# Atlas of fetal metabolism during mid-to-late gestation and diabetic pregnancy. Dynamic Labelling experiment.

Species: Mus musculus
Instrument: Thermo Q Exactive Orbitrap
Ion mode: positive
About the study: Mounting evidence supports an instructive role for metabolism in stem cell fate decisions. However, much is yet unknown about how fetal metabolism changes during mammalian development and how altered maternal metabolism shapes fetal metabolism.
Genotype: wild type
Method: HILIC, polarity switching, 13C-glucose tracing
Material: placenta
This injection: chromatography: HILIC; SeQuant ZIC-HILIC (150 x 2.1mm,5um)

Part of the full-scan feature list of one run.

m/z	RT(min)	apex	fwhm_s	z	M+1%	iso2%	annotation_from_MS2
118.0651	1.77	1.3e6	15	-	-	-
149.1323	1.77	1.3e6	11	-	-	-
312.3248	1.77	1.3e6	11	-	-	-
806.5676	1.77	1.1e6	15	1	44	-
114.0915	1.77	1.1e6	15	-	-	-
808.5824	1.77	1.1e6	15	1	45	-
83.0850	1.77	1.0e6	11	-	-	-
128.1069	1.77	9.9e5	11	-	-	-
135.1167	1.77	9.1e5	15	-	-	-
163.1478	1.77	9.0e5	15	-	-	-
71.0853	1.77	8.8e5	8	-	-	-
732.5520	1.77	8.3e5	15	1	60	-
165.1636	1.77	8.2e5	11	-	-	-
121.1012	1.77	7.9e5	15	-	-	-
177.1635	1.77	7.7e5	11	-	-	-
105.0699	1.77	7.2e5	9	-	-	-
196.1693	1.77	7.1e5	15	-	-	-
224.2003	1.77	6.7e5	15	-	-	-
210.1849	1.77	6.7e5	15	-	-	-
107.0857	1.77	6.4e5	11	-	-	-
179.1791	1.77	6.4e5	15	-	-	-
593.5957	1.77	6.3e5	11	-	-	-
123.1168	1.77	6.3e5	15	-	-	-
72.0441	1.77	6.2e5	12	-	-	-
161.1321	1.77	5.9e5	11	-	-	-
182.1536	1.77	5.9e5	11	-	-	-
111.0805	1.77	5.7e5	15	-	-	-
167.1428	1.77	5.3e5	11	-	-	-
139.1114	1.77	5.2e5	11	-	-	-
151.1479	1.77	5.1e5	11	-	-	-
153.0906	1.77	5.0e5	11	-	-	-
181.1584	1.77	5.0e5	11	-	-	-
125.0959	1.77	4.9e5	11	-	-	-
834.5984	1.77	4.8e5	15	1	58	-
191.1791	1.77	4.7e5	11	-	-	-
170.1172	1.77	4.7e5	11	-	-	-
195.1740	1.77	4.7e5	11	-	-	-
168.1380	1.77	4.6e5	11	-	-	-
133.1010	1.77	4.6e5	11	-	-	-
147.1165	1.77	4.4e5	15	-	-	-
189.1635	1.77	4.3e5	11	-	-	-
153.1271	1.77	4.3e5	11	-	-	-
137.1323	1.77	4.2e5	15	-	-	-
119.0855	1.77	4.1e5	11	-	-	-
267.1222	1.77	4.0e5	12	-	-	-
325.3204	1.77	3.6e5	15	-	-	-
154.1224	1.77	3.5e5	11	-	-	-
135.0802	1.77	3.5e5	11	-	-	-
205.1948	1.77	3.5e5	8	-	-	-
209.1895	1.77	3.5e5	11	-	-	-
100.0759	1.77	3.1e5	15	-	-	-
387.1918	1.77	3.1e5	8	-	-	-
81.0692	1.77	3.0e5	11	-	-	-
70.8198	1.77	3.0e5	15	-	-	-
240.2679	1.77	2.9e5	8	-	-	-
207.1740	1.77	2.8e5	21	-	-	-
768.5526	1.77	2.8e5	15	-	-	-
756.5507	1.77	2.8e5	18	1	56	-
193.1584	1.77	2.8e5	15	-	-	-
72.0428	1.77	2.7e5	11	-	-	-
238.2164	1.77	2.7e5	15	-	-	-
70.0651	1.77	2.6e5	15	-	-	-
111.1169	1.77	2.5e5	11	-	-	-
97.1001	1.77	2.5e5	11	-	-	-
780.5514	1.77	2.4e5	15	1	79	-
270.2789	1.77	2.4e5	15	-	-	-
86.0593	1.77	2.3e5	15	-	-	-
97.1013	1.77	2.3e5	11	-	-	-
748.5245	1.77	2.1e5	12	-	-	-
85.1005	1.77	2.1e5	11	-	-	-
97.0651	1.77	2.1e5	12	-	-	-
830.5666	1.77	2.0e5	15	-	-	-
281.2467	1.77	1.9e5	15	-	-	-
304.2609	1.77	1.8e5	15	-	-	-
140.1067	1.77	1.6e5	15	-	-	-
768.5862	1.77	1.5e5	15	-	-	-
299.2579	1.77	1.5e5	18	-	-	-
766.5709	1.77	1.4e5	18	-	-	-
165.1271	1.77	1.4e5	15	-	-	-
256.2630	1.81	4.8e7	12	1	18	2
537.5343	1.81	1.6e7	12	1	39	7	C34H69N2O2+
278.2476	1.81	9.3e6	12	1	19	11
228.2318	1.81	4.6e6	12	1	13	-	C14H29NO [M+H]+
387.1793	1.81	4.5e6	12	1	24	-	C22H27O6+
703.5732	1.81	2.3e6	18	1	45	-
294.2417	1.81	2.1e6	12	1	17	-
535.5187	1.81	1.7e6	12	1	32	-
261.2209	1.81	1.5e6	12	-	-	-
786.5987	1.81	1.4e6	21	1	30	19
509.5036	1.81	1.2e6	12	-	-	-
404.2057	1.81	1.1e6	12	-	-	-
297.2895	1.81	9.7e5	12	-	-	-
734.5671	1.81	9.1e5	21	1	39	-
320.2547	1.81	8.0e5	12	-	-	-
701.5572	1.81	7.8e5	12	1	36	-
243.1827	1.81	6.3e5	9	-	-	-
276.2315	1.81	6.2e5	12	-	-	-
511.5189	1.81	5.7e5	12	-	-	-
254.2474	1.81	4.7e5	12	-	-	-
279.2315	1.81	4.7e5	15	-	-	-
95.0859	1.81	4.4e5	12	-	-	-
292.2259	1.81	3.3e5	18	-	-	-
179.1427	1.81	3.0e5	15	-	-	-
175.1479	1.81	2.9e5	15	-	-	-
621.3034	1.81	2.3e5	15	-	-	-
91.2354	1.81	2.3e5	24	-	-	-
299.3045	1.81	2.0e5	15	-	-	-
277.2162	1.81	2.0e5	15	-	-	-
730.5364	1.81	1.6e5	15	-	-	-
137.0958	1.81	1.5e5	15	-	-	-
117.0698	1.81	1.2e5	18	-	-	-
200.2006	1.86	2.5e6	12	-	-	-
288.2890	1.86	3.2e5	12	-	-	-
151.1114	1.86	1.3e5	18	-	-	-
524.3702	1.91	1.0e7	12	1	28	5	LPC 18:0, C26H54NO7P [M+H]+
522.3548	1.91	2.6e6	10	1	26	-
544.3388	1.91	2.4e6	10	1	32	-
400.3414	1.91	1.6e6	10	1	24	-
171.1126	1.91	9.5e5	37	-	-	-	C8H15N2O2+
426.3569	1.91	7.0e5	10	-	-	-
568.3390	1.91	4.9e5	10	-	-	-
398.3260	1.91	3.1e5	10	-	-	-
186.1486	1.91	2.5e5	12	-	-	-
424.3414	1.91	2.3e5	10	-	-	-
482.3231	1.91	2.3e5	16	-	-	-
184.0730	1.91	1.5e5	13	-	-	-
496.3389	1.96	2.4e7	13	1	27	4	LPC 16:0, C24H50NO7P [M+H]+
520.3390	1.96	2.5e6	13	-	-	-
172.1330	1.96	2.5e6	13	1	9	-
109.1014	1.96	1.2e6	10	1	6	-
155.1064	1.96	1.1e6	16	1	12	-
347.2210	1.96	1.1e6	10	-	-	-
372.3101	1.96	1.0e6	10	-	-	-
518.3210	1.96	5.7e5	10	-	-	-
480.3445	1.96	4.2e5	13	-	-	-
173.1171	1.96	4.0e5	13	-	-	-
546.3524	1.96	3.0e5	13	-	-	-
226.1797	1.96	3.0e5	10	-	-	-
482.3600	1.96	2.8e5	10	-	-	-
370.2945	2.02	5.2e5	10	-	-	-
344.2789	2.02	4.4e5	10	-	-	-
245.1856	2.02	3.6e5	13	-	-	-
468.3078	2.02	3.1e5	13	-	-	-
300.2891	2.02	2.2e5	13	-	-	-
276.1952	2.02	2.1e5	164	-	-	-	C17H26NO2+
135.1015	2.02	1.9e5	10	-	-	-
231.1700	2.07	3.3e5	9	-	-	-
388.3050	2.07	2.7e5	9	-	-	-
99.0556	2.07	2.5e5	9	-	-	-
184.1331	2.12	6.1e5	13	-	-	-
239.1386	2.12	2.8e5	19	1	13	-
217.1543	2.12	2.7e5	16	-	-	-
203.1389	2.12	2.7e5	13	-	-	-
120.0809	2.12	2.0e5	19	-	-	-
315.1332	2.12	1.5e5	9	-	-	-
172.0967	2.12	1.5e5	13	-	-	-
186.1123	2.12	1.4e5	13	-	-	-
195.1226	2.12	1.4e5	9	-	-	-
158.1174	2.12	1.4e5	19	-	-	-
229.1543	2.12	1.4e5	9	-	-	-
212.0948	2.18	1.1e7	45	1	8	4	C7H18NO4S+
114.0915	2.18	1.0e6	16	1	7	-
234.0766	2.23	8.1e5	164	1	7	4
104.0709	2.23	2.9e5	80	-	-	-	C4H10NO2+
260.1851	2.23	2.4e5	42	-	-	-
250.0504	2.23	1.8e5	164	-	-	-	C7H17KNO4S+
181.0258	2.28	3.1e5	13	-	-	-
304.2111	2.28	1.3e5	51	1	17	-
298.0962	2.45	7.2e5	23	1	10	3	5'-methylthioadenosine, C11H15N5O3S [M+H]+
144.0654	2.50	1.3e5	35	-	-	-
144.9819	2.66	2.2e5	19	1	5	44
123.0504	2.66	1.7e5	19	-	-	-
123.0553	2.71	2.4e7	16	1	7	-
79.0217	2.71	1.0e6	26	-	-	-
113.1155	2.71	5.2e5	106	1	4	-
124.0524	2.71	1.7e5	16	1	7	-
153.0656	2.87	9.5e5	19	1	8	-	C7H9N2O2+
202.1799	2.87	1.6e5	16	1	11	-
302.1955	2.92	1.3e5	45	1	16	-	CAR 8:1;O, C15H27NO5 [M+H]+
246.1695	2.98	1.2e6	32	1	14	1
233.1492	2.98	1.7e5	26	1	10	-
142.0861	3.08	1.5e5	22	1	7	-	C7H12NO2+
240.1013	3.19	1.5e5	22	1	16	-
232.1539	3.25	1.3e6	29	1	12	1	C11H22NO4+
151.0612	3.25	1.3e5	22	1	6	-
268.1034	3.46	7.2e5	23	1	11	-
134.0269	3.51	8.8e5	23	1	5	-
88.0220	3.51	2.1e5	23	1	3	6
276.1799	3.57	6.2e5	35	1	13	1	CAR 6:0;O, C13H25NO5 [M+H]+
191.0482	3.57	6.0e5	26	1	7	4	C6H11N2O3S+
242.0993	3.57	1.9e5	26	1	10	-
134.1174	3.57	1.5e5	23	1	6	-
220.1175	3.62	1.8e6	26	1	9	1	pantothenic acid, C9H17NO5 [M+H]+
136.0616	3.73	5.1e5	19	1	5	1
79.0217	3.84	1.0e6	55	-	-	-
114.0663	3.89	2.8e6	19	1	4	-
141.0656	3.89	4.7e5	19	-	-	-	C6H9N2O2+
137.0456	3.89	1.5e5	19	-	-	-
218.1383	3.94	2.1e6	26	1	11	1
166.0723	3.94	3.7e5	22	1	6	-
